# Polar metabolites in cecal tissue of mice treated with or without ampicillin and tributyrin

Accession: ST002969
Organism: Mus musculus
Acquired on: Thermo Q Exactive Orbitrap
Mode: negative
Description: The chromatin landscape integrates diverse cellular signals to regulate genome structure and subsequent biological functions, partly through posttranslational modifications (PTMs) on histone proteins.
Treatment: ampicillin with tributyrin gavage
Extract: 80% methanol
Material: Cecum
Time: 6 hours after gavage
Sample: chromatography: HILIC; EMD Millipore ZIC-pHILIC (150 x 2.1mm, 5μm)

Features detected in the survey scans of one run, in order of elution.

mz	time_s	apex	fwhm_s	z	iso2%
59.014	960	1.0e5	6	-	-
681.140	960	2.0e5	11	1	-
784.134	960	8.4e4	9	1	-
493.997	960	6.8e4	13	1	17
452.019	960	5.9e4	17	1	-
493.027	962	3.4e5	11	1	-
534.065	962	1.2e5	11	1	-
549.133	962	8.8e4	15	1	-
548.060	962	8.3e4	11	1	-
659.041	962	7.4e4	11	1	-
171.041	964	2.8e5	17	1	-
90.028	964	2.1e5	24	-	-
527.102	964	5.0e5	13	1	-
637.059	964	4.3e5	13	1	5
723.202	964	3.4e5	13	1	6
602.163	964	2.5e5	17	-	-
575.128	964	2.4e5	17	1	7
557.117	964	2.0e5	17	1	-
848.094	964	1.4e5	13	1	-
722.206	964	9.1e4	13	-	-
613.051	964	8.9e4	22	-	-
541.160	964	8.6e4	24	1	-
454.572	964	8.2e4	15	-	-
338.989	966	1.8e5	13	-	-
361.018	966	1.3e5	15	-	-
573.112	966	2.7e5	15	1	-
568.140	966	2.4e5	13	1	-
582.135	966	1.2e5	11	1	-
572.116	966	7.4e4	15	-	-
779.177	966	5.8e4	13	1	-
253.050	968	6.8e4	17	-	-
102.970	968	5.7e4	15	-	-
843.137	968	3.0e5	13	1	6
561.148	968	9.7e4	17	1	-
654.083	968	5.8e4	15	-	-
75.009	969	4.7e5	87	-	-
421.064	969	2.5e5	11	-	-
211.025	969	1.1e5	30	-	-
289.995	969	8.7e4	11	-	-
232.010	969	8.0e4	17	-	-
98.974	969	6.0e4	13	-	-
632.072	970	1.5e5	15	1	-
725.160	970	1.1e5	15	1	-
501.031	970	1.0e5	13	-	-
529.061	970	9.6e4	15	1	-
817.110	970	9.4e4	15	1	-
662.158	970	7.8e4	17	1	-
714.198	970	6.0e4	17	-	-
286.003	971	1.5e5	17	-	-
105.019	971	1.4e5	52	-	-
260.016	971	6.9e4	26	-	-
80.963	971	6.8e4	15	-	-
136.052	971	6.6e4	9	-	-
124.965	971	5.8e4	13	-	-
605.117	972	3.1e5	18	-	-
460.086	972	1.1e5	15	1	-
824.177	972	7.5e4	13	1	-
604.123	972	7.2e4	18	-	-
99.009	973	5.7e5	18	1	-
106.041	973	4.1e5	11	-	-
124.007	973	3.4e5	30	-	-
83.025	973	2.0e5	173	-	-
107.036	973	1.6e5	13	-	-
71.054	973	6.0e4	22	-	-
558.077	973	4.2e5	13	1	5
441.070	973	1.9e5	30	-	-
623.204	973	1.1e5	18	1	-
562.083	973	1.1e5	13	-	-
773.120	973	9.2e4	13	1	-
769.111	973	7.8e4	11	1	-
577.199	973	7.7e4	20	1	-
639.138	973	5.8e4	15	1	-
359.062	975	2.8e5	18	1	-
113.055	975	7.9e4	43	-	-
219.978	975	6.1e4	15	-	-
163.040	975	5.8e4	15	-	-
370.054	975	5.6e4	9	-	-
552.145	975	1.4e5	17	1	-
559.133	975	9.3e4	19	-	-
534.093	975	6.5e4	15	-	-
190.018	977	4.0e5	22	-	-
243.027	977	4.0e5	17	-	-
84.009	977	3.8e5	76	-	-
222.008	977	3.2e5	13	-	-
68.051	977	2.1e5	20	-	-
72.994	977	1.8e5	25	-	-
194.025	977	1.1e5	17	-	-
341.109	977	1.0e5	17	-	-
462.092	977	6.6e4	20	-	-
695.088	977	5.6e4	13	1	-
115.044	979	4.3e5	19	-	-
106.041	979	2.6e5	6	-	-
103.999	979	1.7e5	30	-	-
278.034	979	1.1e5	26	-	-
167.997	979	8.9e4	15	-	-
146.028	979	7.5e4	17	-	-
189.004	979	6.8e4	19	-	-
488.059	979	1.1e5	13	1	-
387.115	980	3.7e5	17	1	-
294.083	980	3.2e5	28	1	-
